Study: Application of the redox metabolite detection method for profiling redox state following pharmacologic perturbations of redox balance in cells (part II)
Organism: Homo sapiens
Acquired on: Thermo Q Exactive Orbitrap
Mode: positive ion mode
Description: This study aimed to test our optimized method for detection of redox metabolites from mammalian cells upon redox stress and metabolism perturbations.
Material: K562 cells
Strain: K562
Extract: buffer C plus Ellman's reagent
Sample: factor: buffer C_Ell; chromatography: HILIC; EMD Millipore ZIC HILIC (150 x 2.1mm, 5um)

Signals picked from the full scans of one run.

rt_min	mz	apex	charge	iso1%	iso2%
10.20	122.071	1.9e6	-	-	-
10.20	615.153	1.3e6	1	22	-
10.23	131.118	1.6e6	-	-	-
10.23	114.091	1.4e6	-	-	-
10.23	630.070	1.3e6	1	18	-
10.27	104.107	4.7e7	-	-	-
10.34	74.096	3.2e6	1	5	-
10.38	265.111	1.7e7	1	12	4
10.38	147.076	4.2e6	1	5	-
10.38	122.071	3.0e6	1	8	-
10.41	241.031	5.6e6	1	6	-
10.41	399.144	2.5e6	-	-	-
10.41	309.129	1.7e6	1	13	-
10.45	156.077	1.2e7	1	6	1
10.45	146.165	1.5e6	-	-	-
10.59	204.086	1.9e6	1	8	-
10.63	416.860	1.5e6	-	-	-
10.63	438.842	1.3e6	1	5	-
10.74	223.074	1.4e7	1	7	4
10.74	335.073	2.0e6	1	10	-
10.74	136.062	1.6e6	-	-	-
10.74	283.018	1.3e6	1	6	-
10.77	279.047	4.9e6	1	7	-
10.81	203.052	8.9e6	1	6	-
10.81	198.097	4.2e6	1	6	-
10.81	243.026	2.0e6	1	7	-
10.81	383.115	1.2e6	1	11	-
10.85	136.062	7.7e6	1	6	-
10.85	447.067	1.6e6	1	13	-
10.88	508.002	6.3e7	1	12	3
10.88	212.095	2.4e7	1	7	4
10.88	348.069	3.3e6	1	11	-
10.88	428.036	2.7e6	1	13	3
10.88	273.036	1.5e6	1	8	-
10.88	627.948	1.3e6	1	29	15
10.92	529.969	4.9e6	1	26	19
10.92	570.998	1.6e6	1	26	15
10.95	337.171	1.3e6	1	15	-
11.10	405.009	9.1e6	1	9	3
11.10	584.088	3.9e6	1	19	5
11.10	422.035	3.1e6	1	10	3
11.13	291.129	6.6e6	1	11	1
11.21	175.144	2.6e6	1	9	-
11.31	427.094	1.1e7	1	14	8
11.31	305.097	1.0e7	1	11	2
11.31	350.155	7.5e6	1	14	2
11.31	148.060	3.0e6	1	5	-
11.31	327.079	2.0e6	1	12	-
11.31	283.018	1.4e6	1	8	-
11.31	225.015	1.3e6	1	6	-
11.35	375.114	3.8e6	1	13	2
11.39	242.641	4.3e6	2	26	-
11.42	203.150	1.1e7	1	8	-
11.42	277.102	2.4e6	1	12	-
11.82	613.158	4.2e6	1	23	9
11.86	307.082	1.3e6	2	24	-
12.01	484.975	7.5e6	1	11	3
12.01	502.002	4.4e6	1	10	4
12.01	263.087	1.5e6	1	9	-
12.04	118.086	2.3e6	-	-	-
12.11	276.195	3.2e6	1	19	-
12.15	322.992	8.4e6	1	7	2
12.19	341.002	3.6e6	1	8	2
12.19	362.984	2.4e6	1	7	2
12.19	210.061	1.3e6	1	7	-
12.26	189.159	6.9e6	1	10	2
12.30	483.991	4.2e6	1	10	3
12.30	215.016	1.5e6	1	7	-
12.51	116.070	7.0e6	1	6	-
12.51	133.097	5.7e6	1	6	-
12.51	115.087	2.0e6	1	5	-
12.62	156.077	2.3e6	-	-	-
12.77	243.965	1.3e6	1	7	5
12.88	161.128	5.2e6	1	7	-
13.02	523.997	2.6e6	1	11	4
13.02	405.009	1.4e6	1	12	-
13.20	137.071	1.8e7	-	-	-
13.31	156.077	1.7e6	-	-	-
13.46	137.071	2.9e7	1	7	-
13.53	169.095	2.3e6	-	-	-
13.53	714.725	1.3e6	-	-	-
13.57	147.113	4.1e7	1	7	1
13.57	130.086	2.1e7	1	6	-
13.57	358.200	3.8e6	1	14	4
13.60	246.181	2.2e6	1	13	-
13.68	322.076	6.1e6	1	13	3
13.68	344.058	2.5e6	1	12	-
13.75	175.119	8.8e6	-	-	-
14.00	175.119	3.3e8	-	-	-
14.00	197.101	2.7e6	1	8	-
14.00	146.165	2.3e6	-	-	-
14.04	175.110	2.0e6	-	-	-
14.07	175.127	2.1e6	-	-	-
14.11	158.092	3.2e6	1	7	-
14.11	116.070	1.9e6	1	7	-
14.15	175.119	4.0e8	1	7	-
14.15	697.452	1.2e6	1	33	-
14.18	349.230	1.7e7	1	12	-
14.18	176.116	5.4e6	1	6	-
14.18	175.112	3.3e6	-	-	-
